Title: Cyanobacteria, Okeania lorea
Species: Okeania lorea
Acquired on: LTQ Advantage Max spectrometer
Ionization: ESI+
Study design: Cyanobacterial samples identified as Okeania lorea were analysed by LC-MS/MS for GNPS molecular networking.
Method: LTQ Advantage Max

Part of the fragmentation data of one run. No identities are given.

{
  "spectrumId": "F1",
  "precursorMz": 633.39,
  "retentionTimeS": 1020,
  "mz_values": [515.369, 557.266, 559.269, 589.189, 615.275],
  "intensity_values": [383, 43, 251, 1000, 27]
}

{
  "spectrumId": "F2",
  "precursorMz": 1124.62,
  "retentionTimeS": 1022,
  "mz_values": [779.395, 780.520, 879.461, 881.472, 937.340, 981.507, 992.595, 993.593, 1025.533, 1062.593, 1063.542, 1079.938, 1080.590, 1081.557, 1096.617, 1097.633, 1106.552, 1107.675],
  "intensity_values": [71, 34, 44, 42, 32, 47, 75, 42, 34, 70, 35, 71, 1000, 598, 101, 51, 152, 83]
}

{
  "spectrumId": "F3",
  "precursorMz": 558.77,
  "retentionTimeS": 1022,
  "mz_values": [222.925, 244.113, 314.205, 462.403, 476.353, 485.969, 494.451, 500.815, 502.142, 504.510, 511.923, 514.591, 515.410, 540.474, 542.090, 544.506, 548.644, 549.344],
  "intensity_values": [269, 304, 294, 959, 301, 511, 260, 401, 635, 277, 302, 342, 1000, 381, 298, 423, 317, 426]
}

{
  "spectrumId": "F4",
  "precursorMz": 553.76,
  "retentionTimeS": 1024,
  "mz_values": [244.082, 245.188, 321.881, 413.149, 422.405, 444.241, 445.265, 462.221, 463.258, 464.179, 465.280, 480.507, 493.112, 494.374, 495.422, 496.133, 509.219, 538.922],
  "intensity_values": [162, 68, 39, 75, 42, 70, 57, 1000, 823, 367, 62, 62, 48, 62, 37, 55, 72, 120]
}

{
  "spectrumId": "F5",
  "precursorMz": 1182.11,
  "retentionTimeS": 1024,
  "mz_values": [1025.959, 1035.213, 1035.903, 1036.767, 1037.936, 1053.898, 1117.558, 1119.304, 1123.606, 1124.514, 1137.613, 1138.744, 1145.520, 1146.480, 1149.269, 1150.261, 1161.638, 1164.427],
  "intensity_values": [124, 149, 1000, 538, 76, 63, 66, 59, 73, 110, 347, 141, 150, 145, 70, 54, 55, 94]
}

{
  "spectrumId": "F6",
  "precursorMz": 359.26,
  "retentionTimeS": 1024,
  "mz_values": [135.099, 211.214, 257.308, 271.283, 281.175, 299.097, 317.184, 319.362, 331.374, 332.219, 333.178, 341.077, 343.389, 344.342, 345.373, 357.421],
  "intensity_values": [32, 25, 42, 40, 135, 1000, 38, 24, 69, 137, 51, 94, 66, 133, 146, 98]
}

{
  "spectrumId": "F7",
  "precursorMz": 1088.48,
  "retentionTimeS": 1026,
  "mz_values": [825.203, 837.354, 843.786, 844.516, 845.593, 941.963, 942.765, 944.757, 958.628, 975.256, 976.629, 988.536, 1013.495, 1015.668, 1041.777, 1043.617, 1069.459, 1070.423],
  "intensity_values": [453, 336, 791, 346, 336, 558, 541, 936, 759, 321, 317, 847, 366, 268, 386, 374, 1000, 505]
}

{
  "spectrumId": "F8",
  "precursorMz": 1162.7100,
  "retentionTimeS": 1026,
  "mz_values": [782.337, 916.535, 918.384, 984.747, 1028.435, 1029.533, 1032.507, 1034.668, 1099.662, 1115.864, 1116.819, 1117.549, 1118.577, 1119.706, 1133.626, 1134.576, 1143.543, 1144.626],
  "intensity_values": [49, 33, 35, 39, 33, 75, 53, 65, 84, 43, 138, 1000, 314, 66, 96, 34, 179, 62]
}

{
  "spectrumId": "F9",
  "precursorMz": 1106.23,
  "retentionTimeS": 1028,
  "mz_values": [445.163, 859.461, 860.424, 861.414, 862.440, 963.417, 964.531, 975.771, 1007.440, 1061.490, 1062.786, 1063.791, 1073.508, 1078.525, 1079.764, 1087.005, 1087.608, 1088.773],
  "intensity_values": [53, 48, 143, 441, 1000, 75, 47, 40, 79, 135, 107, 56, 44, 73, 66, 40, 111, 64]
}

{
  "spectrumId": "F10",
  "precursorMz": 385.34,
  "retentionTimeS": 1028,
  "mz_values": [271.025, 272.054, 303.265, 325.096, 327.324, 359.307, 367.226, 370.292, 371.341],
  "intensity_values": [130, 93, 42, 1000, 43, 29, 30, 27, 71]
}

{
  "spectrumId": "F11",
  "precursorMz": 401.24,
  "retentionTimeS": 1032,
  "mz_values": [299.284, 301.247, 323.296, 341.275, 343.307, 371.748, 374.695, 383.359, 386.288, 387.335],
  "intensity_values": [23, 27, 60, 1000, 104, 22, 26, 141, 53, 59]
}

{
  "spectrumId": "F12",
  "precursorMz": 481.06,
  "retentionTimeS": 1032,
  "mz_values": [158.040, 159.070, 246.287, 272.312, 339.261, 364.988, 377.225, 399.112, 403.349, 407.160, 420.725, 421.381, 422.364, 451.266, 452.080, 462.182, 463.278, 466.479],
  "intensity_values": [95, 40, 23, 31, 48, 24, 24, 620, 37, 56, 244, 1000, 132, 23, 35, 124, 63, 35]
}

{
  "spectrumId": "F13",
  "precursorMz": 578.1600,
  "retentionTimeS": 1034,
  "mz_values": [196.058, 213.976, 244.277, 383.121, 446.987, 462.215, 465.257, 547.436, 549.409, 555.962, 556.806, 559.539, 568.709, 569.650],
  "intensity_values": [1000, 52, 31, 170, 67, 58, 271, 79, 21, 206, 236, 40, 76, 115]
}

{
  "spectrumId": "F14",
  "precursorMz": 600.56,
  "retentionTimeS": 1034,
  "mz_values": [274.165, 374.191, 375.149, 487.291, 488.257],
  "intensity_values": [112, 1000, 203, 935, 245]
}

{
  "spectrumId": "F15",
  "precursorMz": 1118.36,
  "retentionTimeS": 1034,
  "mz_values": [873.380, 874.398, 875.437, 985.508, 1099.273],
  "intensity_values": [347, 1000, 132, 27, 63]
}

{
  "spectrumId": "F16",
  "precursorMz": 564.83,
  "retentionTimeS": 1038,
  "mz_values": [491.669, 492.521, 507.242, 509.748, 520.683, 521.454, 526.200, 533.402, 536.617, 540.395, 541.296, 542.072, 543.229, 546.374, 547.282, 549.297, 554.961, 555.920],
  "intensity_values": [119, 356, 305, 167, 116, 149, 174, 172, 173, 116, 116, 1000, 552, 193, 381, 185, 282, 236]
}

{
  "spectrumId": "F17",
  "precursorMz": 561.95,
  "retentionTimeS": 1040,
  "mz_values": [244.111, 245.269, 409.279, 422.320, 431.129, 431.792, 444.084, 448.213, 462.293, 463.251, 495.567, 503.477, 505.203, 505.908, 538.919, 540.990, 547.568, 548.241],
  "intensity_values": [1000, 151, 60, 789, 228, 109, 94, 222, 515, 83, 134, 71, 461, 113, 128, 65, 343, 193]
}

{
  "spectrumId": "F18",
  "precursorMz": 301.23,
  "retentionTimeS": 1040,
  "mz_values": [137.141, 163.089, 175.221, 189.048, 199.119, 201.020, 203.128, 213.174, 215.081, 227.109, 231.066, 239.124, 241.179, 245.240, 255.117, 259.229, 265.157, 283.120],
  "intensity_values": [54, 70, 79, 117, 50, 44, 57, 68, 271, 70, 44, 46, 340, 70, 88, 99, 172, 1000]
}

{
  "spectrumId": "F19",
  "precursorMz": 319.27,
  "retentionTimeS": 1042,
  "mz_values": [149.113, 175.121, 189.122, 205.173, 209.012, 241.021, 245.275, 255.181, 259.234, 265.054, 273.033, 275.311, 283.236, 290.831, 301.143, 307.987, 308.671, 309.867],
  "intensity_values": [42, 72, 42, 38, 102, 47, 37, 65, 56, 45, 83, 44, 197, 136, 1000, 161, 459, 58]
}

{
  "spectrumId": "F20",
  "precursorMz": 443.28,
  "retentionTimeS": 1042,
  "mz_values": [251.080, 315.300, 323.382, 369.240, 381.227, 382.947, 385.163, 406.977, 411.371, 415.208, 416.431, 425.081, 429.180, 430.834, 433.932],
  "intensity_values": [22, 36, 189, 23, 25, 1000, 686, 141, 128, 45, 28, 128, 32, 32, 24]
}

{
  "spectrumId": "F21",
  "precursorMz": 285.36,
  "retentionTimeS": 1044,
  "mz_values": [133.068, 147.085, 149.108, 183.105, 187.084, 197.185, 199.119, 201.160, 211.178, 215.140, 225.150, 227.159, 229.136, 241.157, 242.221, 243.256, 257.249, 267.201],
  "intensity_values": [62, 48, 49, 41, 42, 60, 45, 50, 89, 78, 90, 158, 59, 185, 201, 179, 45, 1000]
}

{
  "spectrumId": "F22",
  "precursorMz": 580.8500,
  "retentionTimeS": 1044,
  "mz_values": [244.090, 506.897, 508.752, 521.534, 530.366, 531.219, 537.669, 545.123, 549.775, 550.397, 551.031, 557.831, 559.043, 560.077, 563.089, 571.269, 572.104, 572.946],
  "intensity_values": [34, 25, 38, 28, 53, 23, 43, 37, 45, 51, 47, 60, 1000, 140, 53, 49, 389, 89]
}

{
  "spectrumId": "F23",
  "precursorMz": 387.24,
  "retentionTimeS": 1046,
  "mz_values": [325.185, 326.176, 327.331, 329.107, 341.317, 356.757, 357.967, 358.802, 369.270],
  "intensity_values": [178, 172, 1000, 37, 40, 30, 135, 78, 68]
}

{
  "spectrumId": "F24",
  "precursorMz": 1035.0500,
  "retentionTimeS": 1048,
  "mz_values": [626.202, 792.350, 804.001, 833.542, 871.366, 874.224, 888.642, 889.522, 908.411, 917.993, 941.745, 952.684, 973.481, 998.033, 1002.430, 1016.092, 1016.918, 1018.013],
  "intensity_values": [389, 335, 393, 239, 322, 247, 425, 327, 231, 674, 245, 277, 507, 376, 1000, 685, 601, 961]
}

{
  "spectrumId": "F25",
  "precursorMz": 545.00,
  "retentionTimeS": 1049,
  "mz_values": [244.186, 245.256, 300.165, 314.306, 405.317, 414.086, 444.217, 462.173, 463.126, 478.781, 485.268, 486.361, 488.230, 530.506],
  "intensity_values": [162, 22, 25, 48, 71, 21, 79, 1000, 176, 24, 94, 21, 64, 35]
}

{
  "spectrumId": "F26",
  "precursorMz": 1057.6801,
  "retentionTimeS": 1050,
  "mz_values": [784.759, 911.035, 911.662, 912.524, 930.146, 930.763, 931.752],
  "intensity_values": [91, 66, 295, 29, 451, 1000, 46]
}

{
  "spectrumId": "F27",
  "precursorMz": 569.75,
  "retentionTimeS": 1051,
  "mz_values": [244.198, 245.159, 324.294, 338.301, 429.408, 438.050, 444.201, 445.241, 462.231, 463.194, 464.208, 512.031, 512.784, 554.677, 555.303],
  "intensity_values": [193, 43, 30, 38, 84, 26, 111, 36, 1000, 232, 44, 39, 58, 24, 37]
}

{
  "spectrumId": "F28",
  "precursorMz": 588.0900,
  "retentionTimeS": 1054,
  "mz_values": [492.004, 498.654, 543.722, 544.431, 552.553, 557.048, 557.969, 566.098, 566.886, 578.886, 579.581],
  "intensity_values": [21, 25, 37, 53, 21, 92, 38, 1000, 189, 233, 214]
}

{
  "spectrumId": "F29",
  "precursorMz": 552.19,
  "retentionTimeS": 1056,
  "mz_values": [244.185, 307.090, 321.198, 412.339, 421.212, 434.228, 444.251, 462.176, 463.213, 495.133, 538.032],
  "intensity_values": [151, 32, 58, 53, 22, 21, 86, 1000, 155, 55, 51]
}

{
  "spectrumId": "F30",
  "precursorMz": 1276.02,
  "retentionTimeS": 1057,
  "mz_values": [1129.204, 1129.835, 1130.807, 1131.972, 1147.666, 1148.438, 1149.101, 1158.746, 1159.612, 1160.649, 1162.815, 1216.898, 1217.819, 1218.932, 1239.110],
  "intensity_values": [36, 233, 203, 24, 33, 23, 34, 268, 1000, 121, 40, 43, 49, 20, 24]
}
